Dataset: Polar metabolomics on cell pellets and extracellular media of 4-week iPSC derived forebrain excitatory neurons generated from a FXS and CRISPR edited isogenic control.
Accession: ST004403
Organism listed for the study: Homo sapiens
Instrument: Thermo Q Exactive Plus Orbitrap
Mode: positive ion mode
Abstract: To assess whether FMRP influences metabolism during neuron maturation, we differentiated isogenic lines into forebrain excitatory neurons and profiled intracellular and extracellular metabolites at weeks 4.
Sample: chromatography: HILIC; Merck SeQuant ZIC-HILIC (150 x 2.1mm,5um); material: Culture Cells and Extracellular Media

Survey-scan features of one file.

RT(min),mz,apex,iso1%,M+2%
12.36,429.279,5.6e4,-,-
12.36,183.113,5.2e4,-,-
12.36,281.164,5.0e4,-,-
12.36,212.106,4.9e4,-,-
12.36,193.123,3.0e4,-,-
12.38,286.238,5.9e4,-,-
12.38,216.123,5.4e4,-,-
12.38,132.150,4.2e4,-,-
12.38,83.050,3.6e4,-,-
12.41,462.248,2.0e5,-,-
12.41,142.142,5.3e4,-,-
12.41,225.052,5.2e4,-,-
12.41,170.092,5.0e4,-,-
12.43,315.039,6.3e4,-,-
12.46,265.139,1.2e5,-,-
12.46,198.124,1.0e5,-,-
12.46,241.180,3.3e4,-,-
12.48,194.085,5.1e5,10,-
12.48,209.075,2.9e5,-,-
12.48,251.135,2.3e5,-,-
12.48,311.035,1.3e5,-,-
12.48,247.043,7.9e4,-,-
12.48,289.053,7.5e4,-,-
12.48,147.055,6.4e4,-,-
12.48,205.086,6.1e4,-,-
12.48,137.107,6.0e4,-,-
12.48,166.123,5.3e4,-,-
12.48,223.169,4.4e4,-,-
12.48,164.070,4.3e4,-,-
12.48,192.102,4.0e4,-,-
12.48,150.077,3.3e4,-,-
12.50,365.105,2.3e5,-,-
12.50,147.118,2.2e5,-,-
12.50,173.129,2.1e5,-,-
12.50,260.072,1.6e5,-,-
12.50,89.098,1.4e5,-,-
12.50,207.051,1.3e5,-,-
12.50,266.079,9.3e4,-,-
12.50,147.101,9.2e4,-,-
12.50,251.054,9.1e4,-,-
12.50,252.048,8.6e4,-,-
12.50,74.100,7.9e4,-,-
12.50,400.244,7.0e4,-,-
12.50,289.041,6.4e4,-,-
12.50,250.101,5.1e4,-,-
12.50,393.139,4.6e4,-,-
12.50,174.149,3.6e4,-,-
12.53,153.133,5.7e5,-,-
12.53,359.164,4.3e5,13,-
12.53,315.188,3.8e5,21,-
12.53,136.106,3.1e5,-,-
12.53,244.098,2.3e5,-,-
12.53,185.069,1.4e5,-,-
12.53,413.164,1.0e5,-,-
12.53,435.146,8.9e4,-,-
12.53,483.275,7.9e4,-,-
12.53,208.170,6.4e4,-,-
12.53,423.183,6.4e4,-,-
12.53,402.164,6.3e4,-,-
12.53,375.138,6.2e4,-,-
12.53,267.059,6.2e4,-,-
12.53,290.269,5.7e4,-,-
12.53,85.065,5.7e4,-,-
12.53,152.107,5.7e4,-,-
12.53,477.270,5.5e4,-,-
12.53,499.253,5.4e4,-,-
12.53,235.181,5.1e4,-,-
12.53,162.097,4.4e4,-,-
12.53,144.048,3.8e4,-,-
12.55,337.170,3.0e5,22,-
12.55,101.108,1.7e5,-,-
12.55,505.257,1.4e5,-,-
12.55,267.113,1.0e5,-,-
12.55,673.344,8.2e4,-,-
12.55,213.094,8.0e4,-,-
12.55,315.200,6.9e4,-,-
12.55,215.094,6.7e4,-,-
12.55,168.123,5.9e4,-,-
12.55,328.296,5.2e4,-,-
12.55,111.094,5.1e4,-,-
12.55,263.146,4.8e4,-,-
12.55,190.144,4.7e4,-,-
12.55,173.092,4.4e4,-,-
12.55,217.191,3.4e4,-,-
12.58,293.218,8.9e4,-,-
12.58,157.074,6.6e4,-,-
12.58,113.060,5.4e4,-,-
12.58,232.169,4.6e4,-,-
12.60,112.076,1.9e5,-,-
12.60,147.121,1.2e5,-,-
12.60,82.066,1.2e5,-,-
12.60,212.106,1.2e5,-,-
12.60,399.157,9.1e4,-,-
12.60,527.251,8.7e4,-,-
12.60,147.124,8.5e4,-,-
12.60,135.117,5.0e4,-,-
12.60,479.123,5.0e4,-,-
12.60,108.045,4.8e4,-,-
12.60,311.269,4.8e4,-,-
12.60,131.092,4.7e4,-,-
